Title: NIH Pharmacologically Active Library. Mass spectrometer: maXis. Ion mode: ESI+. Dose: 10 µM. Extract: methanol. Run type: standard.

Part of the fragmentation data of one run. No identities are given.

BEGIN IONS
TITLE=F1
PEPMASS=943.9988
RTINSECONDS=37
277.3260 5
442.1772 34
472.2501 57
783.5482 32
784.9640 41
866.4001 31
943.9879 100
END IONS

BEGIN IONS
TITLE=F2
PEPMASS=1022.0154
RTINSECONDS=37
101.0030 21
710.1801 33
806.5127 15
841.0964 16
857.4828 17
943.9802 100
944.8182 24
945.1608 20
948.1984 18
1022.0082 16
END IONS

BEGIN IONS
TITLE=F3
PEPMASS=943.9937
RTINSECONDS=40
134.9957 29
424.0181 29
510.7876 35
664.8484 32
668.2708 25
688.6765 29
810.0257 27
830.6337 26
837.6700 34
943.9834 100
END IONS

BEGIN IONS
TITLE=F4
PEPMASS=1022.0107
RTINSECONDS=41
101.0111 23
519.4021 23
698.6208 19
732.7772 16
840.7433 22
922.7570 20
943.9918 100
945.0372 22
946.0248 23
946.9656 21
END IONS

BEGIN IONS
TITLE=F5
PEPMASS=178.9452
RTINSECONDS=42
101.0033 100
118.9235 30
162.0052 32
END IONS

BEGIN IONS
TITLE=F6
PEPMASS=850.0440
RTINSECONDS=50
127.0678 38
165.9455 39
232.7649 44
262.7492 42
285.0388 39
431.9365 42
546.4968 47
554.6511 45
675.9833 37
808.0026 100
END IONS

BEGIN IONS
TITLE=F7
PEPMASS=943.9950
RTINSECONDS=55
321.9044 39
346.9239 33
424.4901 37
426.8884 36
554.7969 27
596.7521 27
609.5101 23
717.2097 34
904.0083 24
943.9851 100
END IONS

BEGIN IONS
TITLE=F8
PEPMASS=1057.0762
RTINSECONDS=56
136.0736 42
432.8308 21
783.6819 15
862.7190 22
944.0079 100
944.1760 21
944.9651 16
945.0067 14
949.1916 15
1039.9475 17
END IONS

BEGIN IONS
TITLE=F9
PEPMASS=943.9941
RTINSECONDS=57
132.9868 98
447.7274 79
475.4648 87
553.1429 89
580.7567 66
598.8250 100
654.8381 55
707.9272 87
902.0124 83
922.0202 51
END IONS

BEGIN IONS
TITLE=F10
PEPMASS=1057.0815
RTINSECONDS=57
93.8624 35
136.0696 73
138.9981 31
497.8347 31
613.8023 31
684.7808 39
943.9714 76
944.0182 100
944.1387 28
944.9731 33
END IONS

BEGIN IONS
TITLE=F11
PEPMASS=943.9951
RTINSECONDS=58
157.0852 25
191.9223 21
424.0800 22
450.8917 22
652.7566 21
660.6473 18
698.8740 18
766.7130 22
806.6141 20
943.9922 100
END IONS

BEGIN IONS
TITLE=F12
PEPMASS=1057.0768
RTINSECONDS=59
136.0704 100
184.8822 20
513.6937 18
565.9586 12
841.1474 24
854.6115 26
916.8480 15
943.9893 58
944.9962 26
946.0051 13
END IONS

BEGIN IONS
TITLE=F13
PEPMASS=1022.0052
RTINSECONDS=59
101.0010 45
149.0142 55
175.0331 34
529.5217 33
553.6955 30
563.6219 36
799.9406 28
901.9802 34
942.7999 31
943.9820 100
END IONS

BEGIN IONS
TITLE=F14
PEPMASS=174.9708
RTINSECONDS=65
81.8742 53
106.9882 40
112.0706 26
112.9848 39
138.9461 38
156.9650 100
158.1147 28
174.9730 43
END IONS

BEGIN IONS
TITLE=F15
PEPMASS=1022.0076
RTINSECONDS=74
118.8410 54
650.0538 37
788.5811 31
806.5403 31
826.6406 38
867.7357 29
922.0259 32
933.8674 41
943.9885 100
944.1690 51
END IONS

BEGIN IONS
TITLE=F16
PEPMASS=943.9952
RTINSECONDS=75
107.9683 33
442.4782 37
494.9388 33
601.6775 24
626.7799 34
659.2971 23
669.7230 24
823.3819 29
876.3584 25
943.9850 100
END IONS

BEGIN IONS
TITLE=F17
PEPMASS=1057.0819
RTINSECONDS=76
57.9719 23
136.0746 46
140.9833 18
337.2639 19
423.7806 25
732.8152 22
922.7453 19
943.9935 100
944.0834 19
945.0055 38
END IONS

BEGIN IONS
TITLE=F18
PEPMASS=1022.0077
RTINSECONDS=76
97.8670 36
520.3281 30
598.4059 41
655.7448 25
659.3635 41
872.4738 29
943.6248 26
943.9926 100
944.9797 33
946.0101 26
END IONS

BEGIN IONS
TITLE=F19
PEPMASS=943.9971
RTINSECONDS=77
578.7146 68
579.7542 47
631.9777 39
696.7072 51
716.0151 53
724.7711 49
746.6625 41
828.6214 66
859.9781 100
901.9615 42
END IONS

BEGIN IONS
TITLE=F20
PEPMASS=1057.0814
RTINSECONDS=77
136.0730 32
137.0594 17
175.0408 16
507.1279 16
684.5822 16
701.9655 21
867.1080 16
943.9887 100
944.9606 17
945.0076 21
END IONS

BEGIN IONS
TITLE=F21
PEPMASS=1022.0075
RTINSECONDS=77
119.9327 31
434.8492 29
445.3800 43
528.5004 30
561.5441 36
809.7085 39
937.2031 31
943.9908 100
944.0829 38
944.9699 42
END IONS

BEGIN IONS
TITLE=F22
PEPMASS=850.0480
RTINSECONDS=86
263.7566 39
326.0741 54
348.9580 40
404.8494 44
409.9395 38
660.8871 46
697.6636 41
807.9761 100
807.9854 49
809.0153 47
END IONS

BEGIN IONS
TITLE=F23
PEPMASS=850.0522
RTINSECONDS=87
175.9876 28
329.9749 32
411.9370 29
449.9580 22
563.9810 31
618.2137 28
676.9798 27
808.0052 100
808.0901 24
811.0067 26
END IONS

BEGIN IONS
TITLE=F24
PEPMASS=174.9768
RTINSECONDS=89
114.0920 89
120.9529 54
138.9575 46
156.9605 100
END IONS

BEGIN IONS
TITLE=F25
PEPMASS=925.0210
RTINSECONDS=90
236.9622 4
340.9256 4
565.9563 7
677.9731 12
678.9736 4
789.9885 9
922.0101 100
923.0107 37
END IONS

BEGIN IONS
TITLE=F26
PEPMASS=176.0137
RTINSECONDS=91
80.9099 50
138.9136 23
138.9488 100
139.9454 50
141.9564 36
148.8854 38
156.9644 56
158.9592 80
END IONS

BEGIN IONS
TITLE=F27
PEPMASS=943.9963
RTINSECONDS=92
442.4824 100
589.7657 38
668.7137 55
682.9535 59
700.7112 41
731.7380 40
754.3076 42
764.2015 41
794.4496 58
830.9897 45
END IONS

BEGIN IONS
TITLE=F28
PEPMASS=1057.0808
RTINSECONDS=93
136.0742 92
137.0782 53
140.0349 24
565.9584 28
566.9437 25
763.8494 28
842.6724 24
943.9882 100
944.3463 28
944.9842 64
END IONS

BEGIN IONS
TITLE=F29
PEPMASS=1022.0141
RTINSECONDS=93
569.9714 23
720.2559 35
791.0031 28
800.1316 13
833.6140 23
882.0004 32
943.6736 31
944.0016 100
946.4149 10
947.8666 28
END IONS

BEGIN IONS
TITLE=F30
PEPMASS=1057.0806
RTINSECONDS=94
126.0848 16
136.0736 42
175.0278 17
522.8966 15
544.7115 14
725.9401 18
759.9597 14
927.5402 15
943.9988 100
945.0038 31
END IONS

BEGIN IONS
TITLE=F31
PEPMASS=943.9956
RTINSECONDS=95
375.1735 98
395.4729 65
424.4076 100
574.1414 69
631.8427 61
632.7436 100
739.6198 61
745.2003 76
746.6082 76
867.7647 69
END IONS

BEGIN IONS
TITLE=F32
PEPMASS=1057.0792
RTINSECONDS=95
77.9897 30
136.0714 100
289.7559 26
442.3273 23
559.8993 22
684.6865 23
939.5140 22
943.9872 96
944.2420 25
944.9766 30
END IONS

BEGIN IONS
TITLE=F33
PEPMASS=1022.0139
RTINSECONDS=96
107.0334 47
452.7148 44
477.2803 53
636.7252 22
675.7525 31
736.3538 30
862.6711 33
943.9863 100
944.9859 39
945.0495 26
END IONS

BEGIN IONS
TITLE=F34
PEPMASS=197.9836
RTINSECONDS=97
103.0697 66
112.9319 42
114.0898 44
117.9292 60
120.9419 100
125.0743 70
136.9733 37
138.9539 58
156.9779 58
174.9751 39
END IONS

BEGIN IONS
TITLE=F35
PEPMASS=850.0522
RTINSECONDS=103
245.9342 29
254.9646 26
411.9372 33
431.9451 46
434.7211 25
502.7499 26
731.5986 32
758.0684 24
807.9951 100
809.0136 30
END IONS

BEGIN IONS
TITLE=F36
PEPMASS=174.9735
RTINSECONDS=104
116.9716 23
116.9888 29
138.9521 100
140.9433 22
156.9617 38
END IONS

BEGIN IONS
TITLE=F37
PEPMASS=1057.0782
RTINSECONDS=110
114.1132 14
136.0721 100
527.9105 16
628.5401 14
729.6934 16
791.2270 14
943.9958 90
944.0909 16
944.9792 26
946.0063 16
END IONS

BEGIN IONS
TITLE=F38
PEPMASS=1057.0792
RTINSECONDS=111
136.0707 39
137.0642 20
602.8253 25
721.6882 21
914.5883 22
925.6315 21
939.8194 34
943.9903 100
944.9933 20
1038.0026 21
END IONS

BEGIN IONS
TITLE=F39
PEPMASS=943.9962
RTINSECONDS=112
164.9163 16
585.7122 21
633.7453 21
652.2527 22
665.1051 20
691.7198 17
707.0796 24
792.6439 16
927.0973 18
943.9916 100
END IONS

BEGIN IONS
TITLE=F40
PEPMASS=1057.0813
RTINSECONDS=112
107.9641 16
136.0724 66
137.0690 17
577.7670 19
907.6973 16
937.6481 15
943.9764 100
944.9962 20
1019.9209 16
1039.9398 16
END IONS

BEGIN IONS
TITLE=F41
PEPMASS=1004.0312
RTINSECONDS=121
133.9825 25
391.9148 39
541.4924 34
606.5991 25
611.9051 31
704.9908 25
710.1424 31
943.9955 100
944.9565 26
945.0196 31
END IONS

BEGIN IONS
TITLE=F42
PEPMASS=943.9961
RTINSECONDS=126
133.9824 28
451.5001 28
573.9316 21
591.7925 22
606.9322 23
658.6530 23
694.6649 25
702.2239 34
707.6618 33
944.0049 100
END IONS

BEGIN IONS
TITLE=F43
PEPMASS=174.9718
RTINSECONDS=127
116.9672 37
120.9572 28
138.9605 58
140.9478 42
156.9595 100
END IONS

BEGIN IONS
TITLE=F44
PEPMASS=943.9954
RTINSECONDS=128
132.9890 22
133.9824 22
139.0285 20
183.0597 20
433.9615 21
448.5318 20
508.4915 30
804.6644 21
901.9735 26
944.0012 100
END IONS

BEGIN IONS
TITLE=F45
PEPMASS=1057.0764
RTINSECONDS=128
85.1041 13
136.0698 33
153.0574 17
537.1102 16
570.7127 17
825.6162 16
926.6367 13
943.9984 100
945.0008 22
945.0740 13
END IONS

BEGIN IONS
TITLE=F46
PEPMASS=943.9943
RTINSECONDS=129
133.9871 29
267.9725 24
563.6359 34
610.6895 25
717.7209 44
724.0107 34
768.7091 25
902.0457 23
926.8190 22
943.9944 100
END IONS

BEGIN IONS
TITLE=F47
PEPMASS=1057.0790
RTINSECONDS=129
58.9688 30
136.0701 80
191.0023 26
732.6591 19
771.1336 21
882.0064 20
943.9843 100
945.0037 46
946.0120 19
1021.9692 19
END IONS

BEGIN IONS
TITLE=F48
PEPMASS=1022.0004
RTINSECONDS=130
107.9683 52
261.1481 37
556.3822 53
657.9180 39
665.0592 40
677.9380 37
704.7425 47
774.6418 43
943.9800 100
945.0161 47
END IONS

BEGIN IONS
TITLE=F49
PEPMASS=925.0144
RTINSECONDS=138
247.9343 4
565.9595 5
677.9785 13
789.9885 12
790.9988 4
922.0108 100
923.0077 44
END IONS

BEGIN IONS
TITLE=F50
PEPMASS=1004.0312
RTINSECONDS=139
441.8793 44
595.7014 46
622.6056 41
669.9903 37
671.2377 41
677.9582 36
686.9119 38
737.9802 35
762.0785 41
944.0316 100
END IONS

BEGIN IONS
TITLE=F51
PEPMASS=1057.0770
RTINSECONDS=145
118.9277 18
136.0688 60
726.8193 17
929.0131 17
942.6033 20
943.9860 100
944.0949 19
944.4802 19
944.9960 23
945.9818 18
END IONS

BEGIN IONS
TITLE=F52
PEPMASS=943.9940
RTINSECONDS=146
223.1044 24
316.8391 24
442.4826 37
667.1606 24
679.0271 40
686.1983 34
723.9736 32
861.0475 28
941.4987 25
943.9894 100
END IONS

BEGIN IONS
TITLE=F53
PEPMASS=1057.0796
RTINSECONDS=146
107.9642 21
136.0706 40
136.1105 28
137.0759 20
611.5214 19
667.7725 25
943.9952 100
944.9754 26
944.9916 32
977.9639 19
END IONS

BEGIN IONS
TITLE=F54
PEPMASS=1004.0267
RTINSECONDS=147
336.8621 45
481.2940 31
627.0095 30
651.0542 32
713.4138 28
729.7422 27
750.9825 43
941.2544 27
943.9679 100
944.9831 24
END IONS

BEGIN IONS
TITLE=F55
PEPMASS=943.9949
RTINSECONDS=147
245.8873 26
308.0787 25
385.0029 23
435.4684 31
637.7258 24
706.7258 22
707.7421 40
721.2130 22
901.9865 24
944.0038 100
END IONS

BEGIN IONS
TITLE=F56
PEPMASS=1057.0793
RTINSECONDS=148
133.9802 14
136.0724 48
140.9527 17
476.7288 14
546.0273 13
857.0515 12
905.6966 14
943.9940 100
944.9911 18
977.8583 12
END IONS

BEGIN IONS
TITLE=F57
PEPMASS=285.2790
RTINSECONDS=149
103.0739 41
134.0435 78
135.9109 42
138.9653 40
142.9423 31
144.9147 32
154.0505 100
187.7757 50
198.9199 29
272.8330 37
END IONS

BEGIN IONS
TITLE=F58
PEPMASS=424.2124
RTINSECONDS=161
53.0190 32
133.9639 31
155.0783 32
184.1033 37
198.0412 100
216.0535 94
263.9312 29
287.1798 30
308.0713 29
309.0782 32
END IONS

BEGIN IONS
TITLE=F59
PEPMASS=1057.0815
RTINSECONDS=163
136.0733 100
138.0002 24
209.1831 22
308.0760 29
675.6753 24
683.7289 24
943.3071 24
943.9861 80
945.0099 37
945.9852 25
END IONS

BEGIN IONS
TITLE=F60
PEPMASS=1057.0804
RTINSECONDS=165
136.0720 83
137.0689 25
140.0679 26
154.0491 23
222.8934 24
308.0739 32
655.0268 23
927.0013 22
943.9848 100
944.9716 25
END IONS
